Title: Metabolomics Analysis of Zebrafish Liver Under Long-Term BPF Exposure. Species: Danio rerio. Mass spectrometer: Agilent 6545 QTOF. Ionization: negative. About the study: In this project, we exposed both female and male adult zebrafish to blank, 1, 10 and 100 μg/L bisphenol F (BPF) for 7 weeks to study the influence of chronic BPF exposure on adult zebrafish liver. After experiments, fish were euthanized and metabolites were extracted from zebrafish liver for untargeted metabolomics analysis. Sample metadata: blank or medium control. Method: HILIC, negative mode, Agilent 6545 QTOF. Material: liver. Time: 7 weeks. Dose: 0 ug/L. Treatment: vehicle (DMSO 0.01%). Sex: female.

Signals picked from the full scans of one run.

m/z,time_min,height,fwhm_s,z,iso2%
266.6,1.36,5.8e2,13,-,-
473.8,1.36,4.2e2,20,-,-
609.3,1.36,4.1e2,9,-,-
413.9,1.36,3.8e2,6,-,-
214.0,1.38,4.6e2,14,-,-
742.4,1.41,3.2e2,10,-,-
107.9,1.45,3.3e2,23,-,-
221.1,1.45,3.1e2,5,-,-
346.9,1.45,2.7e2,11,-,-
703.2,1.48,3.3e2,13,-,-
517.3,1.50,3.4e2,11,-,-
194.9,1.53,5.1e2,16,-,-
214.8,1.53,5.1e2,13,-,-
649.8,1.53,3.3e2,12,-,-
651.8,1.53,3.1e2,7,-,-
562.9,1.55,5.3e2,22,-,-
196.9,1.55,3.5e2,12,-,-
413.9,1.56,3.8e2,11,-,-
75.0,1.56,3.3e2,17,-,-
517.8,1.56,3.1e2,7,-,-
415.9,1.58,4.8e2,24,-,-
284.3,1.58,3.1e2,16,-,-
115.1,1.60,5.5e2,20,-,-
141.0,1.61,2.7e2,8,-,-
485.1,1.63,5.9e2,11,-,-
121.0,1.63,5.2e2,76,-,-
499.2,1.63,4.2e2,21,-,-
416.9,1.63,3.1e2,21,-,-
430.8,1.65,3.2e2,11,-,-
272.9,1.65,2.8e2,8,-,-
439.9,1.66,6.1e2,14,-,-
87.0,1.66,5.0e2,35,-,-
185.0,1.66,4.1e2,17,-,-
883.5,1.68,6.4e2,10,1,-
265.1,1.68,4.7e2,10,-,-
139.0,1.68,4.6e2,13,-,-
198.0,1.68,4.4e2,8,-,-
515.3,1.68,4.0e2,10,-,-
885.5,1.70,5.9e2,12,1,-
762.5,1.70,5.7e2,10,-,-
139.0,1.70,4.5e2,5,-,-
207.9,1.70,4.4e2,10,-,-
275.9,1.70,4.2e2,8,-,-
219.0,1.70,3.8e2,11,-,-
288.1,1.70,3.6e2,7,-,-
840.5,1.70,3.4e2,9,-,-
818.6,1.70,3.3e2,8,-,-
194.9,1.70,3.2e2,5,-,-
470.0,1.70,3.0e2,5,-,-
869.6,1.70,3.0e2,6,-,-
117.0,1.70,2.8e2,5,-,-
790.5,1.71,5.4e2,11,1,-
894.6,1.71,3.6e2,8,-,-
850.6,1.71,3.5e2,9,-,-
892.6,1.71,3.5e2,8,-,-
266.6,1.73,5.8e2,7,-,-
293.1,1.73,5.8e2,9,-,-
212.9,1.73,5.6e2,22,-,-
135.9,1.73,4.0e2,17,-,-
150.0,1.73,3.7e2,21,-,-
763.6,1.76,3.3e2,4,-,-
835.4,1.78,4.9e2,10,-,-
966.0,1.80,2.7e2,10,-,-
244.0,1.83,5.3e2,5,-,-
290.1,1.83,4.4e2,7,-,-
123.9,1.86,6.0e2,32,-,-
569.3,1.86,5.9e2,7,-,-
393.2,1.86,5.5e2,4,-,-
125.9,1.86,4.4e2,52,-,-
89.0,1.88,2.7e2,19,-,-
308.1,1.90,6.5e2,6,-,-
262.1,1.90,4.7e2,10,-,-
355.1,1.91,5.4e2,5,-,-
261.1,1.91,3.5e2,10,-,-
732.3,1.93,4.9e2,5,-,-
449.5,1.93,4.7e2,6,-,-
143.1,1.95,5.9e2,11,-,-
117.1,1.95,5.6e2,6,-,-
552.2,1.95,5.2e2,6,-,-
402.1,1.95,4.9e2,5,-,-
190.1,1.96,4.6e2,5,-,-
311.9,2.00,3.9e2,12,-,-
674.8,2.00,3.0e2,4,-,-
81.0,2.01,4.8e2,7,-,-
693.4,2.01,3.7e2,9,-,-
75.0,2.05,5.7e2,127,-,-
93.0,2.05,3.2e2,17,-,-
357.1,2.06,4.2e2,7,-,-
339.2,2.08,3.7e2,54,-,-
561.3,2.08,3.4e2,11,-,-
171.1,2.08,2.7e2,8,-,-
485.1,2.10,4.7e2,28,-,-
85.0,2.10,3.2e2,15,-,-
491.9,2.10,2.4e2,6,-,-
236.1,2.13,5.0e2,14,-,-
165.0,2.13,3.0e2,17,-,-
105.0,2.18,6.5e2,14,-,-
416.0,2.20,3.7e2,7,-,-
473.3,2.20,3.3e2,18,-,-
374.2,2.21,2.7e2,7,-,-
143.1,2.23,5.9e2,22,-,-
581.2,2.23,4.3e2,15,-,-
312.0,2.23,3.6e2,32,-,-
229.1,2.25,3.8e2,9,-,-
169.1,2.25,3.1e2,41,-,-
477.8,2.26,4.0e2,48,-,-
319.0,2.26,3.8e2,6,-,-
362.2,2.28,4.0e2,6,-,-
304.1,2.28,3.4e2,10,-,-
411.1,2.30,3.9e2,114,-,-
494.9,2.30,3.9e2,28,-,-
106.0,2.30,3.8e2,14,-,-
257.9,2.30,3.4e2,39,-,-
477.2,2.31,5.3e2,15,-,-
224.1,2.31,5.1e2,8,-,-
201.1,2.31,3.9e2,14,-,-
332.2,2.31,3.6e2,7,-,-
265.1,2.31,2.9e2,10,-,-
379.9,2.31,2.8e2,25,-,-
441.0,2.33,5.3e2,8,-,-
175.0,2.33,4.5e2,10,-,-
432.9,2.33,3.4e2,35,-,-
150.0,2.33,2.5e2,10,-,-
137.0,2.35,3.9e2,7,-,-
238.1,2.35,3.4e2,10,-,-
231.1,2.35,2.6e2,6,-,-
85.0,2.36,5.3e2,20,-,-
238.1,2.36,4.6e2,28,-,-
233.1,2.36,4.3e2,13,-,-
692.8,2.36,3.1e2,8,-,-
210.9,2.38,5.8e2,46,-,-
143.1,2.38,5.3e2,13,-,-
485.1,2.38,3.7e2,6,-,-
588.8,2.40,4.5e2,123,-,-
442.9,2.40,3.7e2,45,-,-
256.2,2.41,6.2e2,52,-,-
493.9,2.41,4.2e2,51,-,-
311.5,2.43,4.5e2,12,-,-
430.8,2.43,4.5e2,121,-,-
539.2,2.45,6.4e2,13,-,-
500.8,2.45,5.0e2,46,-,-
555.3,2.45,3.6e2,5,-,-
171.1,2.45,2.5e2,6,-,-
456.8,2.46,6.6e2,47,-,-
552.8,2.48,6.1e2,123,-,-
520.8,2.48,5.9e2,124,-,-
598.8,2.48,3.4e2,24,-,-
115.1,2.50,5.7e2,7,-,-
143.1,2.50,5.1e2,12,-,-
475.2,2.50,4.4e2,10,-,-
534.8,2.50,4.3e2,46,-,-
441.9,2.53,5.6e2,51,-,-
312.9,2.53,2.9e2,13,-,-
579.8,2.55,3.1e2,11,-,-
143.1,2.56,5.8e2,14,-,-
263.0,2.56,5.5e2,10,-,-
78.0,2.56,5.0e2,145,-,-
595.8,2.56,3.8e2,45,-,-
614.8,2.56,3.3e2,18,-,-
577.8,2.56,3.1e2,18,-,-
265.1,2.56,3.1e2,15,-,-
360.1,2.58,3.9e2,23,-,-
700.8,2.58,3.8e2,29,-,-
447.3,2.58,3.0e2,5,-,-
575.3,2.58,2.8e2,7,-,-
537.2,2.60,4.3e2,10,-,-
578.8,2.61,6.5e2,49,-,-
570.8,2.61,4.6e2,120,-,-
136.0,2.61,4.3e2,101,-,-
238.1,2.61,2.8e2,9,-,-
191.1,2.63,4.2e2,10,-,-
126.9,2.65,3.1e2,5,-,-
491.9,2.65,2.6e2,5,-,-
485.1,2.66,4.3e2,50,-,-
157.1,2.75,5.4e2,58,-,-
432.0,2.75,3.2e2,6,-,-
115.1,2.76,5.7e2,10,-,-
256.2,2.80,5.4e2,43,-,-
448.0,2.83,6.3e2,11,-,-
394.0,2.83,3.0e2,9,-,-
266.1,2.83,3.0e2,10,-,-
358.1,2.85,3.2e2,16,-,-
169.1,2.85,3.1e2,12,-,-
101.0,2.86,5.7e2,59,-,-
178.0,2.86,5.2e2,14,-,-
115.1,2.91,6.4e2,19,-,-
627.4,2.91,4.9e2,19,-,-
532.1,2.91,3.0e2,10,-,-
93.0,2.91,2.6e2,13,-,-
125.9,2.93,3.4e2,16,-,-
188.1,2.93,3.4e2,8,-,-
87.0,2.96,6.3e2,77,-,-
143.1,2.98,5.0e2,8,-,-
473.0,2.98,3.5e2,10,-,-
149.0,3.00,6.4e2,15,-,-
217.1,3.01,5.2e2,24,-,-
71.0,3.01,4.0e2,12,-,-
144.0,3.03,5.3e2,13,-,-
113.0,3.05,5.3e2,32,-,-
293.2,3.05,4.2e2,153,-,-
